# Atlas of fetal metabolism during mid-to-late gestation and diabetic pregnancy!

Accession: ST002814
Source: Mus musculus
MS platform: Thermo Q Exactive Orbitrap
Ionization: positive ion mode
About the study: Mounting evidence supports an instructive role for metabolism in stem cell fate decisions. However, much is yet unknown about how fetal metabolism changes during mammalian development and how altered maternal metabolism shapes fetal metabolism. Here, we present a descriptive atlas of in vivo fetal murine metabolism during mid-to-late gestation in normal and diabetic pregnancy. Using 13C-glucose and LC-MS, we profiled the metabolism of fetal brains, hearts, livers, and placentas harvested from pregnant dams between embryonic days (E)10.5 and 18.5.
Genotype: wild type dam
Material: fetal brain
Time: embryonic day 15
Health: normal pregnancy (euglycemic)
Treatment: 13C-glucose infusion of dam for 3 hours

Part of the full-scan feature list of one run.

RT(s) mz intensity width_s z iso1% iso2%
244 278.1864 1.5e4 41 - - -
244 251.0537 1.2e4 22 - - -
244 479.0505 1.1e4 16 - - -
247 245.0763 1.6e5 29 1 12 -
247 478.1455 1.2e5 32 1 23 -
247 193.0944 1.1e5 73 - - -
247 184.1176 1.1e5 29 - - -
247 252.1243 6.1e4 23 - - -
247 382.1995 4.8e4 45 - - -
247 212.0734 3.9e4 48 - - -
247 269.0736 3.8e4 29 - - -
247 302.1588 3.5e4 19 - - -
247 158.0963 2.0e4 48 - - -
247 208.1175 1.8e4 22 - - -
247 239.1019 1.8e4 13 - - -
247 274.1754 1.8e4 35 - - -
247 150.0760 1.7e4 29 - - -
247 122.0812 1.5e4 118 - - -
247 104.0599 1.4e4 38 - - -
247 216.0661 1.4e4 29 - - -
250 212.0107 8.9e4 35 - - -
250 212.1031 7.2e4 51 - - -
250 176.0915 6.8e4 38 - - -
250 189.0729 5.2e4 25 - - -
250 159.0623 3.7e4 41 - - -
250 247.0917 3.3e4 29 - - -
250 255.1338 2.3e4 16 - - -
250 289.0399 2.3e4 35 - - -
250 139.0976 2.1e4 16 - - -
250 329.0833 2.0e4 25 - - -
250 167.0370 1.8e4 16 - - -
250 178.0858 1.7e4 13 - - -
250 362.0847 1.6e4 19 - - -
254 158.0810 1.2e5 35 - - -
254 119.0703 8.6e4 26 - - -
254 258.0804 6.4e4 26 - - -
254 254.1396 3.8e4 19 - - -
254 212.0533 3.1e4 70 - - -
254 101.0600 2.8e4 26 - - -
254 235.1172 2.7e4 209 - - -
254 138.0546 2.7e4 45 - - -
254 200.1278 2.6e4 48 - - -
254 164.0373 2.4e4 19 - - -
254 251.1278 1.9e4 16 - - -
254 298.1657 1.8e4 13 - - -
254 271.1392 1.4e4 16 - - -
257 137.0877 1.8e5 29 - - -
257 137.0277 1.7e5 22 - - -
257 212.0631 1.1e5 35 - - -
257 250.1040 1.0e5 19 - - -
257 148.0964 8.3e4 32 - - -
257 137.0342 4.3e4 23 - - -
257 182.1034 2.5e4 26 - - -
257 194.0477 2.5e4 42 - - -
257 208.0982 2.3e4 13 - - -
257 253.1284 2.2e4 38 - - -
257 244.1175 2.1e4 124 - - -
257 290.2681 1.9e4 108 - - -
257 180.1016 1.9e4 95 - - -
257 438.1957 1.7e4 19 - - -
257 172.1096 1.6e4 32 - - -
260 132.0842 2.2e5 41 - - -
260 307.1504 1.2e5 35 1 19 -
260 212.1776 1.2e5 19 - - -
260 212.0596 1.1e5 35 - - -
260 154.0721 8.3e4 22 - - -
260 118.0500 7.1e4 26 - - -
260 268.1744 6.0e4 22 - - -
260 168.0764 5.6e4 32 - - -
260 215.0939 5.5e4 143 - - -
260 231.1074 4.2e4 32 - - -
260 362.1195 3.5e4 26 - - -
260 298.1850 3.4e4 23 - - -
260 268.1903 2.7e4 19 - - -
260 146.0444 1.9e4 19 - - -
260 189.1230 1.6e4 29 - - -
260 160.0245 1.5e4 16 - - -
263 273.0835 1.8e5 26 - - -
263 137.0287 1.6e5 23 - - -
263 212.1118 1.6e5 16 - - -
263 137.0891 1.4e5 29 - - -
263 137.0510 1.2e5 19 - - -
263 206.1020 1.0e5 44 - - -
263 212.1052 9.8e4 77 - - -
263 132.1169 9.5e4 19 - - -
263 137.0502 8.0e4 29 - - -
263 269.1365 7.6e4 29 - - -
263 137.0383 6.8e4 19 - - -
263 132.1103 6.8e4 22 - - -
263 267.1333 5.5e4 38 - - -
263 129.1023 5.4e4 13 - - -
263 144.0567 4.3e4 13 - - -
263 232.1286 4.0e4 26 - - -
263 601.3325 4.0e4 38 - - -
263 268.0254 3.8e4 25 - - -
263 350.1435 3.1e4 35 - - -
263 311.0392 3.0e4 29 - - -
263 184.0589 2.6e4 48 - - -
263 370.1142 2.0e4 35 - - -
263 180.0862 2.0e4 19 - - -
263 317.0640 1.5e4 13 - - -
266 222.1071 2.2e5 25 1 16 17
266 217.0678 2.0e5 38 1 9 -
266 370.2326 2.0e5 38 - - -
266 186.0870 1.6e5 32 1 11 18
266 220.1003 1.6e5 29 - - -
266 221.1037 1.5e5 22 - - -
266 165.0859 1.2e5 25 - - -
266 200.2370 1.1e5 41 1 13 -
266 192.0651 1.1e5 25 - - -
266 204.1068 1.0e5 38 - - -
266 231.0734 8.8e4 32 - - -
266 204.1391 8.0e4 32 - - -
266 137.0374 7.8e4 22 - - -
266 326.1802 6.0e4 13 - - -
266 233.1126 5.2e4 42 - - -
266 137.0549 5.1e4 16 - - -
266 353.2012 5.0e4 25 - - -
266 173.1282 5.0e4 35 - - -
266 137.0673 5.0e4 29 - - -
266 128.0706 3.5e4 73 - - -
266 258.0941 3.4e4 35 - - -
266 221.0916 3.3e4 32 - - -
266 161.0918 3.2e4 23 - - -
266 416.2046 3.2e4 25 - - -
266 387.0853 3.1e4 19 - - -
266 420.1785 2.9e4 29 - - -
266 119.0353 2.7e4 32 - - -
266 285.1107 2.7e4 13 - - -
266 176.0655 2.7e4 32 - - -
266 263.1959 2.4e4 19 - - -
266 197.9806 2.2e4 25 - - -
266 430.1535 2.1e4 13 - - -
270 345.1295 1.8e5 22 1 24 -
270 130.0498 1.6e5 47 - - -
270 76.0762 1.3e5 29 - - -
270 204.1355 1.3e5 35 - - -
270 132.1085 1.2e5 32 - - -
270 350.1911 1.0e5 25 1 34 23
270 197.0778 9.8e4 25 - - -
270 204.1506 7.7e4 16 - - -
270 132.1133 5.7e4 22 - - -
270 300.1203 5.2e4 25 - - -
270 307.0925 4.1e4 22 - - -
270 206.1422 3.7e4 16 - - -
270 144.0958 3.6e4 16 - - -
270 152.0703 3.3e4 19 - - -
270 131.0532 3.1e4 35 - - -
270 377.1169 3.1e4 19 - - -
270 200.0541 3.0e4 26 - - -
270 322.1600 2.7e4 25 - - -
270 137.0224 2.4e4 29 - - -
270 342.3104 2.4e4 19 - - -
270 257.0527 2.3e4 22 - - -
273 132.1403 1.6e5 25 1 17 -
273 204.1967 1.5e5 22 - - -
273 204.1414 1.4e5 25 - - -
273 241.0788 1.3e5 32 1 29 27
273 204.1025 1.1e5 16 - - -
273 187.1074 9.4e4 32 - - -
273 132.0902 8.1e4 16 - - -
273 198.0870 7.9e4 25 - - -
273 190.0819 7.7e4 29 - - -
273 244.0890 5.2e4 29 - - -
273 136.0755 4.3e4 29 - - -
273 210.0787 4.1e4 29 - - -
273 364.1352 3.9e4 29 - - -
273 175.9985 2.9e4 29 - - -
273 144.0550 2.8e4 26 - - -
273 268.0211 2.6e4 13 - - -
273 394.1458 2.6e4 19 - - -
273 133.0640 2.4e4 25 - - -
273 241.1058 2.2e4 26 - - -
273 434.3337 1.9e4 124 - - -
273 330.1548 1.8e4 25 - - -
273 147.0558 1.6e4 25 - - -
276 85.0282 1.3e5 32 - - -
276 200.1756 1.1e5 19 - - -
276 102.0664 8.9e4 29 - - -
276 206.1393 8.8e4 25 - - -
276 413.1403 5.2e4 29 - - -
276 100.1117 3.0e4 35 - - -
276 409.0675 2.5e4 19 - - -
276 399.0179 2.4e4 25 - - -
279 132.1070 2.0e5 41 - - -
279 204.1306 1.6e5 35 1 25 -
279 205.1209 1.3e5 25 - - -
279 204.0824 1.1e5 29 - - -
279 186.1122 1.0e5 28 - - -
279 118.0680 9.9e4 12 - - -
279 132.0807 8.2e4 32 - - -
279 122.0690 7.4e4 22 - - -
279 145.0493 6.9e4 35 - - -
279 121.1074 5.9e4 22 - - -
279 514.3108 5.6e4 35 - - -
279 102.0908 4.0e4 19 - - -
279 206.0884 3.2e4 19 - - -
279 366.2109 2.7e4 22 - - -
279 83.0608 2.4e4 183 - - -
279 191.1021 2.3e4 22 - - -
